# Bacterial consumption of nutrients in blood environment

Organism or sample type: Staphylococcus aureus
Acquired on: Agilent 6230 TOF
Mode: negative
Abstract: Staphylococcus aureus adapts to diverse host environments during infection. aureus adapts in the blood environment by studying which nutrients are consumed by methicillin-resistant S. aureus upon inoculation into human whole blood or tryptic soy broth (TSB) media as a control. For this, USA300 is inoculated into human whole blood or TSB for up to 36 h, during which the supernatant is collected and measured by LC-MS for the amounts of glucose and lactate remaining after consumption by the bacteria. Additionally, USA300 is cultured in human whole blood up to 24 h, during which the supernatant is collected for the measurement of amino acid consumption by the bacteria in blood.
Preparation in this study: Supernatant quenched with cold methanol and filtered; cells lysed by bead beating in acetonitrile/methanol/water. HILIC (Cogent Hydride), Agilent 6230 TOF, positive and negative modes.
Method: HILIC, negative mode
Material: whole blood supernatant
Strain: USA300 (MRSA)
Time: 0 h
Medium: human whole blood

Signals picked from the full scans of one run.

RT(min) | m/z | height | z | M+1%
1.11 | 454.169 | 2.1e4 | - | -
1.11 | 264.740 | 1.8e4 | - | -
1.13 | 215.033 | 4.0e4 | - | -
1.13 | 272.075 | 2.9e4 | - | -
1.13 | 266.073 | 2.5e4 | - | -
1.13 | 385.215 | 1.9e4 | - | -
1.13 | 99.006 | 1.8e4 | - | -
1.13 | 98.966 | 1.6e4 | - | -
1.14 | 151.036 | 1.7e4 | - | -
1.14 | 254.070 | 1.5e4 | - | -
1.14 | 115.919 | 1.0e4 | - | -
1.16 | 286.959 | 3.5e4 | - | -
1.16 | 284.962 | 3.3e4 | - | -
1.16 | 485.281 | 3.2e4 | - | -
1.16 | 194.052 | 2.8e4 | - | -
1.16 | 319.060 | 2.5e4 | - | -
1.16 | 433.231 | 2.4e4 | - | -
1.16 | 158.078 | 2.0e4 | - | -
1.16 | 486.279 | 1.9e4 | - | -
1.16 | 171.017 | 1.6e4 | - | -
1.18 | 484.282 | 3.8e4 | - | -
1.18 | 347.024 | 2.7e4 | - | -
1.18 | 327.181 | 2.2e4 | - | -
1.18 | 457.230 | 2.1e4 | - | -
1.18 | 432.985 | 1.9e4 | - | -
1.18 | 148.032 | 1.9e4 | - | -
1.18 | 406.035 | 1.7e4 | - | -
1.18 | 260.106 | 1.2e4 | - | -
1.18 | 341.195 | 1.2e4 | - | -
1.18 | 130.993 | 1.0e4 | - | -
1.18 | 57.034 | 9.3e3 | - | -
1.18 | 1024.008 | 7.9e3 | - | -
1.19 | 152.993 | 3.9e4 | - | -
1.19 | 73.028 | 3.2e4 | - | -
1.19 | 498.290 | 2.7e4 | - | -
1.19 | 268.086 | 2.6e4 | - | -
1.19 | 71.013 | 2.6e4 | - | -
1.19 | 138.970 | 1.9e4 | - | -
1.19 | 250.974 | 1.7e4 | - | -
1.19 | 375.135 | 1.6e4 | - | -
